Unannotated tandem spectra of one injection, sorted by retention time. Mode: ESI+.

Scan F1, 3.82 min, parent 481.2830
110.0703 -- 77
120.0862 -- 65
129.0980 -- 100
153.0577 -- 88
183.1107 -- 67
185.0902 -- 79
202.0644 -- 70
209.1190 -- 82
219.0991 -- 82
246.1325 -- 100
261.1273 -- 74
267.1114 -- 58
268.1664 -- 56
285.1645 -- 63
295.1660 -- 70
296.1414 -- 72
312.2721 -- 56
315.8488 -- 54
328.8486 -- 61
331.8621 -- 95
350.1274 -- 61
350.8801 -- 58
352.2236 -- 56
353.1020 -- 58
364.8865 -- 61
384.9248 -- 79
385.1514 -- 100
386.2068 -- 63
388.1297 -- 56
393.1809 -- 81
393.7692 -- 65
395.4100 -- 88
446.4095 -- 67
449.9363 -- 61
465.2422 -- 84
475.2208 -- 81

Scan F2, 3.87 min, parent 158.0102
100.9539 -- 36
106.9622 -- 100
107.0240 -- 58
107.1229 -- 41
115.0535 -- 40
115.9684 -- 57
116.9287 -- 67
116.9765 -- 62
120.9425 -- 41
124.9724 -- 51
128.9418 -- 44
133.9625 -- 56
138.9611 -- 32
142.0561 -- 40
143.0709 -- 37
144.0773 -- 51
152.9554 -- 39

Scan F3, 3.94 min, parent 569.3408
120.0801 -- 66
144.0629 -- 100
158.0819 -- 48
168.0645 -- 44
187.1426 -- 42
221.0918 -- 67
231.0417 -- 55
258.9409 -- 53
261.1335 -- 51
265.1042 -- 49
278.1194 -- 35
308.8655 -- 32
319.1250 -- 44
327.1717 -- 34
343.2041 -- 66
352.1929 -- 34
361.1239 -- 51
379.1508 -- 45
381.0406 -- 49
384.7600 -- 58
397.0454 -- 45
411.8997 -- 38
417.0580 -- 39
422.1790 -- 31
433.8070 -- 40
434.2798 -- 31
443.2224 -- 68
464.1899 -- 36
465.1767 -- 58
478.8105 -- 47
495.8891 -- 58
497.1043 -- 53
542.5320 -- 74
550.8389 -- 54
553.2379 -- 40
566.3055 -- 45

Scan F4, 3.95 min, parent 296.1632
103.0504 -- 71
119.0695 -- 69
125.0925 -- 82
131.0818 -- 100
134.9428 -- 71
136.0572 -- 53
145.1016 -- 88
147.1201 -- 82
155.0064 -- 63
155.0336 -- 88
175.1088 -- 86
181.0128 -- 76
183.1372 -- 78
185.1177 -- 63
189.0781 -- 84
196.1438 -- 69
198.0383 -- 76
204.9146 -- 55
205.0656 -- 71
215.1335 -- 67
220.1720 -- 100
221.0326 -- 65
226.1187 -- 63
230.1380 -- 57
232.9425 -- 82
241.0282 -- 67
244.8346 -- 27
248.0247 -- 63
248.0529 -- 63
257.2462 -- 67
261.0302 -- 96
266.9839 -- 63
274.1307 -- 65
278.0995 -- 65
288.1564 -- 84
294.1438 -- 27

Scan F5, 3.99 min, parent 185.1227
57.0756 -- 31
59.0380 -- 34
97.9548 -- 37
100.9600 -- 46
101.9474 -- 75
106.9624 -- 38
115.9672 -- 34
116.9701 -- 24
118.9351 -- 44
118.9655 -- 40
120.9449 -- 61
122.9521 -- 25
126.9651 -- 35
132.9046 -- 20
133.9778 -- 48
134.9523 -- 15
137.9024 -- 35
138.9638 -- 100
139.9552 -- 29
140.9556 -- 32
144.0440 -- 28
144.0823 -- 38
144.9269 -- 41
148.9633 -- 33
156.9705 -- 31
157.9771 -- 24
158.1022 -- 34
158.9542 -- 29
158.9793 -- 17
160.9125 -- 32
169.8967 -- 36
170.9022 -- 30
171.0713 -- 32
174.9670 -- 42
180.9060 -- 25

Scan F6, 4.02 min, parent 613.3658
110.0743 -- 40
120.0794 -- 77
126.0516 -- 63
203.1405 -- 53
205.1368 -- 71
207.7851 -- 40
213.0890 -- 45
235.0982 -- 100
248.9314 -- 69
269.0923 -- 44
279.1260 -- 69
283.1877 -- 73
298.2338 -- 42
343.8829 -- 18
349.2185 -- 66
373.0520 -- 44
390.2059 -- 68
410.2572 -- 77
419.7736 -- 18
422.7271 -- 60
424.2632 -- 60
436.2687 -- 56
440.9040 -- 48
494.8392 -- 71
504.7620 -- 45
514.2957 -- 55
549.1771 -- 19
550.0124 -- 18
560.8952 -- 48
608.3170 -- 37
609.3521 -- 34
610.2602 -- 53

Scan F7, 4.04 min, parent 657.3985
129.1024 -- 74
173.1340 -- 90
181.8898 -- 12
217.0972 -- 68
243.9202 -- 90
285.0938 -- 72
357.2128 -- 62
360.1303 -- 50
384.1869 -- 28
387.2085 -- 80
405.9916 -- 30
413.1939 -- 50
425.2072 -- 82
459.8311 -- 68
463.0078 -- 64
499.2596 -- 68
503.8152 -- 50
526.0399 -- 100
530.7524 -- 86
549.9899 -- 62
556.9904 -- 80
580.7010 -- 58
583.0873 -- 74
583.7507 -- 18
584.7658 -- 60
587.0833 -- 82
590.7251 -- 48
603.5165 -- 20
611.4095 -- 34
613.1974 -- 82
637.2242 -- 58
641.9810 -- 30
644.8184 -- 20
655.2670 -- 68
655.3179 -- 32
655.3689 -- 32

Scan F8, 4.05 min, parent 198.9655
62.9437 -- 28
81.9171 -- 33
88.9337 -- 39
96.9370 -- 35
106.8450 -- 27
106.9938 -- 48
114.9447 -- 27
116.9314 -- 25
120.9530 -- 100
122.9471 -- 16
129.9678 -- 27
134.9569 -- 29
138.9537 -- 36
140.9585 -- 65
141.1420 -- 23
141.9590 -- 33
152.9517 -- 28
153.9898 -- 32
156.9605 -- 62
158.9682 -- 44
159.9394 -- 32
162.9590 -- 48
169.0758 -- 35
174.9720 -- 35
175.9741 -- 31
176.9788 -- 28
194.9862 -- 27

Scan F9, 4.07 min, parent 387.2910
118.9330 -- 25
120.0840 -- 33
125.0639 -- 22
132.0913 -- 26
149.0217 -- 33
158.9945 -- 21
178.1178 -- 48
187.0965 -- 31
197.1295 -- 19
203.1354 -- 18
205.1320 -- 100
206.1348 -- 25
210.9970 -- 22
214.1252 -- 18
227.8885 -- 24
237.0315 -- 22
240.8496 -- 25
255.0044 -- 33
255.1157 -- 19
256.1053 -- 29
259.9066 -- 28
270.1748 -- 19
279.1234 -- 20
293.9295 -- 29
301.8269 -- 28
303.1424 -- 20
311.0284 -- 31
319.8836 -- 24
331.2027 -- 26
332.8928 -- 22
336.8300 -- 24
340.8602 -- 27
347.1284 -- 27
356.1794 -- 29
367.7171 -- 20
368.8859 -- 20

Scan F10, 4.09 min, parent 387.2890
110.0328 -- 10
112.0863 -- 11
130.0655 -- 10
176.1010 -- 11
178.1191 -- 24
196.1526 -- 9
204.8153 -- 9
205.1311 -- 100
206.1420 -- 13
206.9516 -- 13
219.1050 -- 10
222.0730 -- 9
238.9444 -- 10
247.1484 -- 8
252.8571 -- 12
252.9362 -- 13
254.8963 -- 13
257.0713 -- 10
258.8487 -- 10
261.0115 -- 9
262.7993 -- 14
265.7859 -- 10
277.1086 -- 12
280.8553 -- 13
281.8301 -- 14
283.8620 -- 10
284.8454 -- 9
285.1041 -- 9
315.1983 -- 14
316.8578 -- 9
320.1506 -- 13
325.8454 -- 10
342.8437 -- 9
364.9034 -- 11
367.1867 -- 8
368.1675 -- 8

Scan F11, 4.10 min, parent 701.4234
177.1141 -- 67
178.1141 -- 78
203.1580 -- 45
211.1473 -- 69
285.1545 -- 81
304.1238 -- 83
326.1688 -- 50
332.8346 -- 34
376.1656 -- 69
400.1937 -- 41
413.2672 -- 60
419.3466 -- 67
431.1755 -- 55
443.1564 -- 100
455.8921 -- 91
461.2283 -- 43
472.2058 -- 53
481.2843 -- 69
484.7488 -- 41
484.9066 -- 67
487.1884 -- 34
487.5838 -- 26
524.4028 -- 45
524.7083 -- 60
524.8085 -- 55
528.6731 -- 59
547.7801 -- 55
578.7798 -- 52
582.7466 -- 50
584.7279 -- 50
588.2032 -- 64
597.2648 -- 78
600.7185 -- 76
652.1125 -- 40
659.3398 -- 45
670.0440 -- 43

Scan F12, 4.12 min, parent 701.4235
107.0859 -- 43
171.1494 -- 53
173.1184 -- 18
183.0998 -- 100
191.0678 -- 38
209.0901 -- 53
250.9300 -- 26
284.1636 -- 47
295.7269 -- 18
313.1448 -- 13
325.1880 -- 28
327.0930 -- 49
349.1930 -- 46
366.1688 -- 41
378.1560 -- 49
427.3072 -- 43
429.2060 -- 27
451.2205 -- 15
468.7905 -- 48
503.7840 -- 29
507.1267 -- 23
532.2162 -- 50
552.7100 -- 34
556.2203 -- 30
571.6857 -- 48
571.7761 -- 33
581.8240 -- 27
591.6884 -- 48
592.8751 -- 30
629.8948 -- 33
632.2699 -- 45
646.7405 -- 39
651.8579 -- 33

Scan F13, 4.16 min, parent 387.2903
118.0621 -- 4
152.0034 -- 5
170.9233 -- 5
177.0957 -- 4
178.1193 -- 29
195.0672 -- 4
196.1326 -- 4
205.0264 -- 4
205.1309 -- 100
205.1647 -- 8
206.1322 -- 15
216.8632 -- 5
246.8735 -- 4
248.0821 -- 5
260.8351 -- 5
265.8511 -- 4
279.9191 -- 4
299.8905 -- 4
309.8294 -- 4
358.1509 -- 5
374.1768 -- 4
387.2877 -- 5

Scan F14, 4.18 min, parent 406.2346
104.1203 -- 70
120.0819 -- 47
122.0661 -- 100
130.0429 -- 49
130.0701 -- 60
133.0907 -- 49
136.0696 -- 56
142.0209 -- 48
183.1512 -- 58
192.1398 -- 70
202.0618 -- 49
212.0421 -- 57
212.0943 -- 47
225.1149 -- 47
234.1051 -- 48
249.1144 -- 55
255.9781 -- 49
260.0704 -- 44
263.0673 -- 57
281.1824 -- 44
295.1321 -- 60
312.8988 -- 44
323.2317 -- 57
325.1920 -- 65
326.6509 -- 71
328.9175 -- 73
338.2051 -- 71
344.1203 -- 47
349.3832 -- 65
357.1908 -- 73
386.7397 -- 53
403.7095 -- 47
404.7019 -- 73

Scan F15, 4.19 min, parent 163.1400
106.0628 -- 33
107.0763 -- 100
114.9556 -- 29
122.0947 -- 35
127.0304 -- 40
146.9685 -- 43
152.9495 -- 26

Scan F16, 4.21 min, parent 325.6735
95.0222 -- 38
110.0701 -- 35
120.0800 -- 88
121.0827 -- 87
127.0302 -- 37
130.0654 -- 49
134.9985 -- 32
164.1145 -- 33
169.0829 -- 37
170.0881 -- 100
171.0947 -- 38
175.0845 -- 43
185.1171 -- 37
186.0933 -- 30
186.9223 -- 46
187.0966 -- 46
194.9055 -- 34
199.1156 -- 37
200.8466 -- 38
201.8747 -- 33
219.9541 -- 45
228.9411 -- 38
234.9459 -- 33
238.8914 -- 44
250.9291 -- 42
265.1111 -- 31
267.8924 -- 35
268.1531 -- 39
279.1165 -- 40
282.9101 -- 31
285.9008 -- 46
293.1036 -- 41
298.8326 -- 38
304.0957 -- 30
321.3765 -- 31
324.1610 -- 37

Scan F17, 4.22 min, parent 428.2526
125.9870 -- 51
144.0774 -- 64
144.1013 -- 50
170.0575 -- 47
173.8025 -- 40
185.0494 -- 49
192.0677 -- 51
205.0972 -- 53
209.1044 -- 51
212.1229 -- 49
225.1383 -- 45
243.1437 -- 43
248.8878 -- 40
252.0978 -- 62
270.9077 -- 50
270.9798 -- 68
294.3559 -- 56
297.1798 -- 44
323.8934 -- 74
329.8633 -- 54
334.8890 -- 61
335.8477 -- 53
351.1408 -- 83
354.9667 -- 74
365.0079 -- 78
367.3083 -- 43
368.1900 -- 43
372.8680 -- 62
375.3588 -- 75
400.1454 -- 62
410.2073 -- 72
411.2017 -- 59
420.2065 -- 60
424.7763 -- 46
425.2195 -- 100
426.2242 -- 57

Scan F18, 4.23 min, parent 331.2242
109.0993 -- 39
110.0724 -- 17
112.0482 -- 28
123.0818 -- 38
125.9691 -- 34
128.0012 -- 50
145.0131 -- 33
163.0302 -- 40
189.0428 -- 35
206.7624 -- 56
213.0806 -- 21
219.0960 -- 26
221.9334 -- 9
222.9071 -- 27
224.8965 -- 44
226.8858 -- 38
227.0658 -- 28
230.1625 -- 42
241.1862 -- 29
252.9582 -- 30
268.1695 -- 38
272.9230 -- 61
287.1475 -- 31
291.1174 -- 38
293.0802 -- 33
293.8849 -- 38
301.2079 -- 24
307.8594 -- 29
319.2144 -- 29
324.1228 -- 31
328.8917 -- 19
329.1844 -- 100

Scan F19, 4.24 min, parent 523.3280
107.9610 -- 45
130.0450 -- 71
133.0836 -- 53
159.0922 -- 81
186.9850 -- 78
191.0788 -- 67
212.0968 -- 66
227.1828 -- 62
235.1108 -- 83
258.1317 -- 47
311.8359 -- 79
337.1622 -- 67
344.1123 -- 50
351.3684 -- 62
355.8485 -- 36
358.8850 -- 71
361.1547 -- 67
365.1031 -- 79
368.1481 -- 100
373.3564 -- 59
378.3844 -- 62
384.0192 -- 59
386.7700 -- 43
387.8668 -- 55
391.8478 -- 59
418.8694 -- 78
422.2369 -- 85
428.8555 -- 59
439.9774 -- 93
455.2714 -- 45
461.2492 -- 78
478.7851 -- 62
489.9508 -- 52
505.2592 -- 47
521.1803 -- 64
521.2906 -- 48

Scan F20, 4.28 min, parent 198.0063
96.8626 -- 20
106.9901 -- 18
110.0181 -- 19
111.0078 -- 5
116.9740 -- 34
117.9473 -- 22
120.9564 -- 47
122.9446 -- 18
128.9917 -- 22
131.9769 -- 9
137.9632 -- 18
138.9532 -- 100
140.9524 -- 19
148.9172 -- 17
150.8935 -- 18
152.9529 -- 21
153.0503 -- 21
156.9710 -- 54
157.9546 -- 21
174.9747 -- 36
175.9267 -- 26
176.9755 -- 22
187.1294 -- 9
191.0404 -- 19
192.9793 -- 18
194.9863 -- 19

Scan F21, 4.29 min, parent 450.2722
44.9644 -- 67
130.0655 -- 65
141.0901 -- 75
154.0418 -- 96
156.0766 -- 69
159.1149 -- 78
199.1747 -- 67
217.1208 -- 80
221.1662 -- 73
231.1269 -- 67
290.1539 -- 49
296.8062 -- 100
298.1003 -- 71
308.1705 -- 92
312.1666 -- 84
324.8580 -- 73
331.2967 -- 67
347.9557 -- 75
356.1379 -- 86
364.8713 -- 73
370.9031 -- 92
381.9277 -- 86
392.3596 -- 100
395.2675 -- 65
395.3704 -- 80
395.4139 -- 86
406.9589 -- 65
412.1833 -- 63
413.8458 -- 80
414.1172 -- 69
414.1577 -- 67
416.8679 -- 75
425.2691 -- 84
431.3118 -- 53
432.8799 -- 65
437.2514 -- 94

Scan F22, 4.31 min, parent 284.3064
105.0707 -- 40
107.0858 -- 46
119.9138 -- 28
123.8359 -- 51
132.9917 -- 37
142.0681 -- 42
158.1672 -- 56
163.0555 -- 50
173.1104 -- 36
180.9541 -- 25
184.1125 -- 37
189.9853 -- 41
191.1420 -- 17
194.9111 -- 41
198.1254 -- 38
198.9331 -- 14
200.9482 -- 41
206.9284 -- 24
208.8742 -- 43
213.9152 -- 52
215.1601 -- 42
216.9124 -- 32
218.1307 -- 45
218.1601 -- 16
227.7621 -- 25
234.9551 -- 100
238.0466 -- 31
241.0532 -- 8

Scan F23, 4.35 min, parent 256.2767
74.0436 -- 42
126.1322 -- 37
133.0055 -- 30
135.0794 -- 40
140.0045 -- 35
145.9541 -- 46
154.9298 -- 38
157.0951 -- 35
166.0017 -- 40
168.0828 -- 22
172.1063 -- 37
176.1272 -- 27
183.1024 -- 25
184.1111 -- 21
184.9114 -- 45
185.1225 -- 22
194.0756 -- 41
194.9139 -- 35
198.9191 -- 100
199.9140 -- 29
200.9228 -- 32
203.0325 -- 25
207.9777 -- 38
212.1432 -- 38
216.9125 -- 23
216.9388 -- 18
217.9279 -- 38
220.1195 -- 32
231.8808 -- 15
235.9507 -- 31
236.9332 -- 36

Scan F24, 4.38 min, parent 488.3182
120.0816 -- 69
129.1001 -- 31
151.0890 -- 76
175.1169 -- 50
239.1348 -- 71
299.3590 -- 100
305.2316 -- 60
313.1551 -- 52
316.8750 -- 26
317.1797 -- 76
324.8432 -- 40
328.1267 -- 79
329.1767 -- 48
332.8586 -- 59
342.1690 -- 66
346.7422 -- 84
356.1600 -- 57
359.9564 -- 88
361.1393 -- 66
368.9082 -- 57
384.2100 -- 34
384.8033 -- 81
387.8939 -- 84
392.8331 -- 60
394.8397 -- 45
410.8383 -- 74
413.2672 -- 55
414.2503 -- 67
428.8428 -- 57
440.0188 -- 72
443.8347 -- 41
457.2309 -- 62
471.3015 -- 50
473.2133 -- 53
485.3354 -- 43
486.3444 -- 67

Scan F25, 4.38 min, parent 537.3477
120.0664 -- 75
177.1005 -- 47
179.0367 -- 100
221.9244 -- 43
228.1346 -- 60
245.1277 -- 57
246.1040 -- 50
249.1264 -- 62
250.0634 -- 50
274.8729 -- 53
304.1615 -- 50
306.8751 -- 32
317.9246 -- 19
319.6908 -- 60
351.8870 -- 32
359.1449 -- 46
364.8062 -- 69
381.3401 -- 60
417.7822 -- 13
419.7699 -- 54
428.1424 -- 43
429.8656 -- 40
442.8289 -- 40
449.1592 -- 34
451.0087 -- 49
452.8323 -- 68
464.8166 -- 47
493.2072 -- 62
497.2733 -- 71
527.3093 -- 59
529.9590 -- 32
535.3105 -- 63

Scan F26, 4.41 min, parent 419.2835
120.0773 -- 68
141.1018 -- 76
161.1296 -- 56
177.0953 -- 61
185.1252 -- 63
202.9337 -- 76
218.8632 -- 83
226.8858 -- 75
238.0834 -- 75
239.1503 -- 71
249.8904 -- 64
249.9534 -- 83
257.1252 -- 69
270.8684 -- 81
274.9060 -- 95
277.1016 -- 69
277.1513 -- 86
284.8752 -- 71
286.1465 -- 64
305.9519 -- 56
312.8770 -- 85
326.1684 -- 58
329.9862 -- 54
331.2130 -- 81
333.2083 -- 53
334.1354 -- 51
335.2169 -- 69
335.3189 -- 78
340.9442 -- 78
347.8551 -- 75
360.8898 -- 100
361.2378 -- 61
376.8564 -- 80
381.8573 -- 68
401.3845 -- 56
417.3065 -- 63

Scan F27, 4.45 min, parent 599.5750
140.1388 -- 39
141.0640 -- 40
169.0959 -- 33
171.1103 -- 29
188.1135 -- 34
210.1130 -- 34
220.9323 -- 33
265.0236 -- 25
344.8955 -- 26
398.8406 -- 33
403.1845 -- 37
408.9245 -- 30
410.3183 -- 41
418.0022 -- 30
419.2484 -- 30
420.1821 -- 37
426.2093 -- 25
429.2761 -- 41
445.4509 -- 29
446.8593 -- 25
460.4107 -- 100
468.1399 -- 63
479.7829 -- 29
482.7477 -- 33
487.4165 -- 40
493.4772 -- 29
498.9617 -- 42
508.2119 -- 32
524.6940 -- 29
525.8938 -- 26
527.2549 -- 33
532.1564 -- 36
558.3205 -- 29
575.9814 -- 43
577.7981 -- 27
597.3197 -- 25

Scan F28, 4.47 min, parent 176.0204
94.8981 -- 26
100.9600 -- 41
115.0536 -- 32
116.9357 -- 24
117.9279 -- 40
120.9405 -- 30
120.9624 -- 50
127.9945 -- 31
133.9968 -- 21
138.9516 -- 12
154.9497 -- 41
155.0612 -- 31
155.8976 -- 35
156.9612 -- 100
156.9812 -- 30

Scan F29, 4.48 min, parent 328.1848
103.0749 -- 72
114.9746 -- 49
119.8899 -- 72
120.0783 -- 100
121.0412 -- 60
130.0972 -- 55
132.0753 -- 64
142.0065 -- 55
153.0577 -- 68
153.0897 -- 63
154.1258 -- 61
159.0910 -- 53
160.0024 -- 61
160.0779 -- 39
175.1155 -- 67
190.0952 -- 47
191.0981 -- 44
231.0867 -- 65
256.1625 -- 57
256.9659 -- 48
260.9986 -- 55
267.1406 -- 55
272.9034 -- 71
274.7478 -- 60
277.0820 -- 57
279.8920 -- 47
280.0918 -- 59
284.9192 -- 63
286.9723 -- 47
294.9335 -- 40
295.2241 -- 52
301.1598 -- 48
318.1699 -- 56
322.1764 -- 44
325.1378 -- 60
326.0177 -- 51

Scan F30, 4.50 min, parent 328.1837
106.0709 -- 47
108.9166 -- 48
114.0992 -- 36
116.0679 -- 37
120.0812 -- 84
123.1128 -- 36
127.1089 -- 31
136.0715 -- 28
154.1209 -- 42
159.0956 -- 100
183.0246 -- 34
187.0805 -- 32
193.9955 -- 39
209.9171 -- 90
216.0752 -- 41
216.8805 -- 33
217.0828 -- 37
218.8636 -- 43
219.8866 -- 28
220.8941 -- 32
221.1102 -- 28
226.2091 -- 27
230.9243 -- 36
239.0860 -- 40
244.0853 -- 34
244.1195 -- 41
248.9635 -- 41
262.8865 -- 50
279.0404 -- 53
292.1476 -- 30
305.1557 -- 38
306.0708 -- 41
313.2015 -- 38
322.1869 -- 33
323.1922 -- 38
326.1977 -- 51

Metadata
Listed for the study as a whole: Acropora, Porites
Mass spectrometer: maXis
Material: coral or algae tissue disc
Transect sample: A
Setting: Malden island
Extract: 70% methanol
Method: maXis qTOF positive mode
Dataset: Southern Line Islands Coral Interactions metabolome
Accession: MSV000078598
